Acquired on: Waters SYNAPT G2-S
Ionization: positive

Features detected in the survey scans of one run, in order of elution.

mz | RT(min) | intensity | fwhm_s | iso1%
459.461 | 17.97 | 4.9e2 | 2 | -
515.528 | 17.98 | 8.7e2 | 3 | -
951.253 | 18.00 | 6.7e2 | 3 | -
800.225 | 18.00 | 5.4e2 | 3 | -
191.069 | 18.01 | 7.6e2 | 2 | -
1128.298 | 18.01 | 6.7e2 | 2 | -
1198.054 | 18.02 | 4.7e2 | 5 | -
712.080 | 18.02 | 3.8e2 | 4 | -
442.051 | 18.02 | 7.5e2 | 11 | -
141.034 | 18.02 | 5.2e2 | 10 | -
1172.322 | 18.03 | 4.9e2 | 8 | -
395.040 | 18.03 | 4.4e2 | 4 | -
1190.067 | 18.03 | 3.6e2 | 8 | -
711.046 | 18.03 | 4.8e2 | 6 | -
349.106 | 18.03 | 4.0e2 | 2 | -
836.220 | 18.03 | 7.5e2 | 2 | -
1025.275 | 18.03 | 6.0e2 | 14 | -
362.360 | 18.03 | 4.3e2 | 6 | -
1025.286 | 18.04 | 4.8e2 | 6 | -
281.045 | 18.04 | 3.9e2 | 3 | -
459.464 | 18.04 | 6.3e2 | 9 | -
1095.285 | 18.04 | 5.5e2 | 4 | -
713.041 | 18.06 | 4.8e2 | 2 | -
336.091 | 18.07 | 5.9e2 | 14 | -
877.241 | 18.07 | 4.7e2 | 8 | 49
161.043 | 18.07 | 4.6e2 | 4 | -
1058.268 | 18.08 | 7.8e2 | 6 | -
800.239 | 18.10 | 5.2e2 | 3 | -
714.046 | 18.10 | 4.0e2 | 5 | -
835.226 | 18.10 | 7.9e2 | 4 | -
391.044 | 18.12 | 7.6e2 | 16 | -
1096.304 | 18.13 | 8.5e2 | 2 | 31
1194.060 | 18.13 | 6.4e2 | 3 | -
336.046 | 18.13 | 4.5e2 | 1 | -
1196.053 | 18.14 | 4.3e2 | 7 | -
552.046 | 18.14 | 5.4e2 | 22 | 30
487.495 | 18.14 | 5.1e2 | 13 | -
711.054 | 18.15 | 6.3e2 | 2 | 60
1024.291 | 18.15 | 5.9e2 | 4 | -
113.003 | 18.15 | 3.6e2 | 3 | -
1099.299 | 18.15 | 5.4e2 | 6 | -
802.228 | 18.15 | 3.9e2 | 4 | 47
609.040 | 18.17 | 4.5e2 | 3 | -
603.055 | 18.18 | 4.7e2 | 3 | -
230.242 | 18.18 | 4.5e2 | 3 | -
607.044 | 18.18 | 7.6e2 | 4 | -
141.034 | 18.18 | 4.9e2 | 7 | -
230.100 | 18.18 | 6.5e2 | 6 | -
876.255 | 18.18 | 5.8e2 | 6 | 83
1095.283 | 18.19 | 6.6e2 | 3 | -
801.227 | 18.19 | 6.3e2 | 10 | -
984.265 | 18.19 | 5.2e2 | 1 | -
346.171 | 18.20 | 7.5e2 | 20 | -
539.151 | 18.20 | 4.4e2 | 6 | -
662.043 | 18.20 | 3.6e2 | 9 | -
554.043 | 18.21 | 4.6e2 | 5 | -
242.279 | 18.23 | 4.6e2 | 14 | -
711.053 | 18.24 | 6.6e2 | 5 | -
836.209 | 18.24 | 4.2e2 | 3 | 74
658.054 | 18.24 | 3.7e2 | 1 | -
263.100 | 18.24 | 3.6e2 | 3 | -
660.047 | 18.25 | 4.7e2 | 6 | -
605.048 | 18.25 | 6.5e2 | 10 | -
346.174 | 18.25 | 5.3e2 | 3 | -
115.018 | 18.25 | 4.7e2 | 4 | -
133.029 | 18.25 | 4.0e2 | 4 | -
1196.072 | 18.25 | 4.0e2 | 2 | -
1131.298 | 18.25 | 4.8e2 | 3 | -
835.230 | 18.26 | 5.4e2 | 2 | -
799.241 | 18.27 | 4.1e2 | 4 | -
1196.055 | 18.27 | 5.4e2 | 6 | -
877.249 | 18.27 | 4.0e2 | 2 | -
984.250 | 18.28 | 6.1e2 | 10 | -
349.104 | 18.29 | 4.2e2 | 5 | -
714.047 | 18.29 | 4.1e2 | 10 | -
1194.053 | 18.29 | 4.4e2 | 1 | -
1128.305 | 18.29 | 4.3e2 | 2 | -
688.188 | 18.31 | 7.5e2 | 4 | -
951.254 | 18.31 | 6.5e2 | 5 | -
1132.286 | 18.31 | 6.0e2 | 4 | -
554.043 | 18.31 | 4.3e2 | 10 | -
802.224 | 18.31 | 3.6e2 | 5 | -
1192.073 | 18.34 | 6.0e2 | 4 | -
950.274 | 18.36 | 7.2e2 | 6 | -
711.058 | 18.36 | 5.4e2 | 5 | -
609.049 | 18.36 | 4.6e2 | 4 | -
607.047 | 18.37 | 7.5e2 | 7 | -
603.053 | 18.37 | 5.7e2 | 3 | -
1133.285 | 18.37 | 3.8e2 | 3 | -
605.049 | 18.38 | 7.6e2 | 23 | -
1057.257 | 18.38 | 5.6e2 | 2 | -
362.360 | 18.38 | 4.5e2 | 6 | -
160.043 | 18.40 | 5.7e2 | 6 | -
141.034 | 18.40 | 5.6e2 | 3 | -
614.161 | 18.40 | 4.6e2 | 3 | -
71.048 | 18.40 | 4.0e2 | 3 | -
662.043 | 18.41 | 4.4e2 | 3 | -
393.041 | 18.41 | 6.2e2 | 11 | -
1172.313 | 18.41 | 6.1e2 | 7 | 69
1058.275 | 18.41 | 7.5e2 | 7 | -
336.091 | 18.41 | 6.4e2 | 10 | -
1196.066 | 18.41 | 4.5e2 | 4 | -
799.240 | 18.42 | 8.4e2 | 2 | -
819.081 | 18.42 | 3.9e2 | 14 | -
487.497 | 18.42 | 5.2e2 | 4 | -
763.197 | 18.42 | 4.0e2 | 6 | -
1058.264 | 18.43 | 6.3e2 | 1 | -
614.168 | 18.43 | 5.2e2 | 18 | 32
713.060 | 18.43 | 4.9e2 | 1 | -
658.051 | 18.43 | 4.4e2 | 2 | -
1194.050 | 18.43 | 4.3e2 | 2 | -
104.998 | 18.43 | 3.9e2 | 2 | -
984.255 | 18.43 | 7.4e2 | 2 | 63
161.041 | 18.43 | 6.3e2 | 5 | -
450.037 | 18.43 | 5.1e2 | 5 | -
802.228 | 18.43 | 4.0e2 | 4 | -
1190.064 | 18.44 | 3.9e2 | 10 | -
550.051 | 18.44 | 3.8e2 | 3 | -
393.039 | 18.45 | 4.8e2 | 4 | -
711.061 | 18.46 | 4.5e2 | 2 | -
393.043 | 18.46 | 4.2e2 | 4 | -
338.043 | 18.46 | 7.1e2 | 7 | -
836.224 | 18.46 | 6.2e2 | 2 | -
876.258 | 18.46 | 5.1e2 | 3 | -
1170.298 | 18.46 | 4.7e2 | 2 | -
981.246 | 18.47 | 8.2e2 | 3 | 62
688.187 | 18.48 | 8.0e2 | 5 | -
710.058 | 18.48 | 4.4e2 | 3 | -
258.273 | 18.48 | 4.3e2 | 5 | -
182.186 | 18.48 | 4.5e2 | 2 | -
910.239 | 18.49 | 6.8e2 | 3 | -
161.040 | 18.49 | 5.8e2 | 2 | -
662.045 | 18.49 | 4.0e2 | 2 | -
952.257 | 18.49 | 3.7e2 | 3 | -
1025.279 | 18.49 | 6.0e2 | 12 | 66
609.043 | 18.49 | 5.6e2 | 20 | -
129.034 | 18.49 | 4.0e2 | 10 | -
983.259 | 18.50 | 8.8e2 | 3 | -
442.050 | 18.50 | 6.8e2 | 19 | -
717.045 | 18.50 | 5.2e2 | 3 | -
1131.296 | 18.53 | 4.1e2 | 5 | -
119.013 | 18.53 | 4.0e2 | 8 | -
1190.072 | 18.53 | 3.9e2 | 4 | -
1099.290 | 18.53 | 6.6e2 | 10 | -
910.233 | 18.53 | 6.0e2 | 7 | 46
836.233 | 18.53 | 4.0e2 | 3 | -
336.097 | 18.54 | 4.7e2 | 6 | -
1198.042 | 18.54 | 4.0e2 | 4 | -
337.090 | 18.54 | 3.8e2 | 17 | -
1192.057 | 18.54 | 5.1e2 | 7 | -
1099.300 | 18.55 | 6.9e2 | 7 | -
554.045 | 18.55 | 5.3e2 | 9 | -
603.044 | 18.55 | 3.9e2 | 4 | -
487.497 | 18.55 | 3.7e2 | 5 | -
763.204 | 18.60 | 5.2e2 | 6 | -
800.230 | 18.60 | 8.0e2 | 10 | 77
1172.326 | 18.60 | 4.1e2 | 4 | 117
688.183 | 18.61 | 7.9e2 | 10 | -
1198.058 | 18.61 | 4.3e2 | 5 | -
818.081 | 18.61 | 3.7e2 | 7 | -
552.046 | 18.61 | 5.1e2 | 8 | -
911.233 | 18.61 | 3.8e2 | 1 | -
495.051 | 18.62 | 6.0e2 | 14 | -
1059.265 | 18.62 | 4.4e2 | 4 | -
710.195 | 18.63 | 4.5e2 | 2 | -
395.039 | 18.63 | 3.7e2 | 10 | -
712.051 | 18.64 | 4.8e2 | 3 | -
1194.054 | 18.65 | 4.9e2 | 7 | -
877.241 | 18.66 | 5.1e2 | 8 | -
487.499 | 18.67 | 5.3e2 | 3 | -
711.051 | 18.67 | 5.8e2 | 12 | -
1173.299 | 18.67 | 4.6e2 | 1 | -
495.047 | 18.67 | 4.4e2 | 2 | -
607.046 | 18.67 | 7.8e2 | 31 | -
984.250 | 18.67 | 6.3e2 | 17 | -
1132.275 | 18.67 | 4.0e2 | 5 | 66
1198.052 | 18.69 | 5.1e2 | 9 | -
910.242 | 18.70 | 4.6e2 | 14 | -
1130.299 | 18.75 | 7.9e2 | 6 | -
1131.287 | 18.75 | 8.6e2 | 16 | -
1172.313 | 18.75 | 7.3e2 | 18 | -
191.069 | 18.75 | 7.2e2 | 13 | -
161.040 | 18.76 | 5.0e2 | 5 | -
660.047 | 18.76 | 4.5e2 | 8 | -
751.215 | 18.76 | 4.1e2 | 9 | -
342.036 | 18.76 | 3.9e2 | 2 | -
819.083 | 18.77 | 5.8e2 | 3 | -
715.047 | 18.77 | 5.4e2 | 3 | -
614.165 | 18.77 | 5.4e2 | 6 | 61
141.033 | 18.77 | 5.0e2 | 4 | -
338.042 | 18.77 | 8.5e2 | 10 | -
552.051 | 18.77 | 4.8e2 | 7 | -
710.186 | 18.77 | 4.2e2 | 11 | -
605.049 | 18.78 | 8.3e2 | 9 | -
801.234 | 18.78 | 4.3e2 | 4 | -
1170.302 | 18.78 | 6.9e2 | 10 | -
1025.279 | 18.83 | 6.8e2 | 13 | -
355.062 | 18.83 | 5.2e2 | 3 | -
391.045 | 18.84 | 7.8e2 | 3 | -
951.266 | 18.86 | 6.4e2 | 4 | 63
